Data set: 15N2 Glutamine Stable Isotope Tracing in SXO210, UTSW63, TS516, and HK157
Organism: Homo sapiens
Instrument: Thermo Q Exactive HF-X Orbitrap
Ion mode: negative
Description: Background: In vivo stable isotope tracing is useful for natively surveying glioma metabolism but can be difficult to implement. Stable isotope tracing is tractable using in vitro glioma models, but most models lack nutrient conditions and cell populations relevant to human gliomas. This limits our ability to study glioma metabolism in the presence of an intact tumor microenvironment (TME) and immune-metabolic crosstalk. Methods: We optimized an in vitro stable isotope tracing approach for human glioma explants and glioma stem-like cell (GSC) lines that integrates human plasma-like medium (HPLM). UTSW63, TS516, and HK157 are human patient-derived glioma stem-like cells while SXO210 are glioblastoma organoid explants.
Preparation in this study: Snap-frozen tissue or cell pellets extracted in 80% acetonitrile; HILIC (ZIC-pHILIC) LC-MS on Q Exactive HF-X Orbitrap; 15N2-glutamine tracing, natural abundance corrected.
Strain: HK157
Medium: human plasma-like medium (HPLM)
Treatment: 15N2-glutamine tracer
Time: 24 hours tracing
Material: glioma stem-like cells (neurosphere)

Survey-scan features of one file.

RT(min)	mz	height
3.82	88.048	4.3e4
3.82	223.919	4.2e4
3.84	72.993	5.3e5
3.84	94.982	5.2e4
3.84	308.891	3.9e4
3.84	80.965	3.4e4
3.86	94.981	1.3e5
3.86	194.940	1.2e5
3.86	124.996	1.1e5
3.86	497.167	4.4e4
3.86	131.071	3.9e4
3.88	190.895	5.2e4
3.90	134.973	2.5e5
3.90	157.989	7.7e4
3.90	262.872	4.7e4
3.90	238.901	4.7e4
3.90	109.025	3.7e4
3.90	316.879	3.4e4
3.90	135.045	3.4e4
3.92	135.945	6.0e5
3.92	385.114	1.3e5
3.92	185.014	6.7e4
3.94	210.914	1.7e5
3.94	198.965	6.8e4
3.94	185.118	3.9e4
3.94	157.006	3.9e4
3.96	384.985	9.1e4
3.96	160.969	4.8e4
3.96	168.978	4.3e4
3.96	185.082	3.6e4
3.96	220.936	3.2e4
3.98	138.987	2.3e5
3.98	156.955	8.6e4
3.98	94.998	8.3e4
3.98	246.890	4.4e4
3.98	130.051	4.3e4
3.98	164.984	3.9e4
3.98	74.962	3.9e4
4.00	168.985	1.5e5
4.00	93.035	3.5e4
4.01	254.874	6.4e4
4.01	137.991	5.9e4
4.01	105.017	5.6e4
4.01	116.962	4.9e4
4.01	250.025	4.7e4
4.03	173.963	6.9e4
4.03	74.025	6.4e4
4.05	141.047	5.5e4
4.05	277.044	5.0e4
4.05	174.964	4.3e4
4.07	230.032	8.3e4
4.07	270.880	4.9e4
4.07	154.936	4.1e4
4.07	155.010	3.7e4
4.07	330.901	3.6e4
4.07	187.097	3.3e4
4.07	109.041	3.2e4
4.07	120.977	3.1e4
4.09	96.970	1.0e5
4.09	101.042	5.1e4
4.09	185.998	4.6e4
4.09	230.916	3.7e4
4.09	158.082	3.7e4
4.09	125.007	3.4e4
4.11	173.957	1.0e5
4.11	73.031	4.9e4
4.11	229.053	3.7e4
4.11	220.936	3.4e4
4.13	76.970	6.3e5
4.15	136.044	6.5e4
4.15	150.947	4.0e4
4.17	244.982	5.0e4
4.17	185.014	4.9e4
4.19	168.993	1.3e5
4.19	94.964	6.3e4
4.19	141.020	4.3e4
4.21	126.019	4.5e4
4.23	167.010	4.5e4
4.23	239.059	4.4e4
4.23	139.015	3.5e4
4.23	133.050	3.3e4
4.25	384.985	1.4e5
4.25	168.993	1.3e5
4.25	160.949	6.2e4
4.25	292.917	6.2e4
4.25	720.897	3.8e4
4.25	135.045	3.2e4
4.27	190.054	1.4e5
4.27	251.029	4.9e4
4.27	159.066	3.4e4
4.29	95.025	5.9e4
4.31	168.948	2.6e5
4.31	228.983	8.4e4
4.31	196.900	7.8e4
4.31	776.453	3.8e4
4.31	79.957	3.5e4
4.33	146.046	1.2e5
4.33	185.014	4.2e4
4.33	146.987	3.4e4
4.33	261.016	3.2e4
4.35	278.846	4.8e4
4.35	176.038	4.5e4
4.35	96.244	4.1e4
4.35	384.930	3.3e4
4.37	384.957	1.0e5
4.37	116.959	4.1e4
4.37	721.398	3.9e4
4.39	133.991	3.2e5
4.39	169.001	5.6e4
4.39	80.965	4.8e4
4.39	305.865	3.8e4
4.41	76.970	5.2e5
4.41	229.054	5.4e4
4.43	134.047	1.9e5
4.43	242.985	1.5e5
4.43	229.113	8.1e4
4.43	296.006	5.3e4
4.43	122.967	3.7e4
4.45	384.960	1.5e5
4.45	822.437	5.0e4
4.46	102.064	1.5e5
4.46	178.072	8.6e4
4.46	152.017	4.0e4
4.46	116.962	3.4e4
4.48	168.986	2.0e5
4.48	877.491	6.2e4
4.48	100.985	5.7e4
4.50	384.986	1.2e5
4.50	73.030	4.3e4
4.50	878.494	3.8e4
4.52	385.110	1.4e5
4.52	180.926	5.2e4
4.52	212.874	4.4e4
4.52	158.126	3.8e4
4.52	160.999	3.1e4
4.54	169.030	2.5e5
4.54	142.996	3.9e4
4.56	208.095	4.9e4
4.56	168.050	4.4e4
4.56	224.860	4.2e4
4.56	224.013	3.8e4
4.56	294.819	3.2e4
4.58	186.113	6.3e5
4.58	168.949	2.5e5
4.58	384.831	1.4e5
4.58	214.939	1.3e5
4.58	228.983	1.0e5
4.58	136.943	4.5e4
4.60	168.992	1.2e5
4.60	384.990	5.7e4
4.60	184.038	3.8e4
4.62	85.029	2.1e5
4.62	198.965	7.2e4
4.62	230.913	4.5e4
4.62	159.066	3.7e4
4.64	276.853	4.7e4
4.64	179.056	3.2e4
4.66	188.939	7.1e4
4.68	148.061	5.9e5
4.68	134.973	1.4e5
4.68	87.047	4.8e4
4.70	136.045	4.7e4
4.70	229.056	4.7e4
4.70	135.986	4.2e4
4.70	113.061	3.3e4
4.72	385.114	1.2e5
4.72	229.113	1.0e5
4.72	124.973	7.2e4
4.72	94.964	5.4e4
4.72	73.018	5.0e4
4.72	144.975	3.6e4
4.72	320.057	3.6e4
4.74	137.035	1.8e5
4.74	151.061	1.4e5
4.74	278.060	1.1e5
4.74	168.993	1.0e5
4.74	302.104	7.5e4
4.74	120.066	6.6e4
4.74	73.041	5.9e4
4.74	101.080	5.1e4
4.74	321.052	4.7e4
4.74	79.957	3.5e4
4.74	93.046	3.5e4
4.74	294.034	3.4e4
4.74	198.897	3.2e4
4.74	318.078	3.1e4
4.76	228.982	1.1e5
4.76	305.079	1.0e5
4.76	260.093	6.4e4
4.76	304.083	3.5e4
4.78	164.978	5.8e4
4.78	119.011	3.9e4
4.78	80.012	3.5e4
4.80	166.018	1.8e5
4.80	208.065	1.2e5
4.80	424.828	3.3e4
4.82	202.037	1.8e5
4.82	260.879	1.1e5
4.82	310.877	4.8e4
4.82	294.877	4.0e4
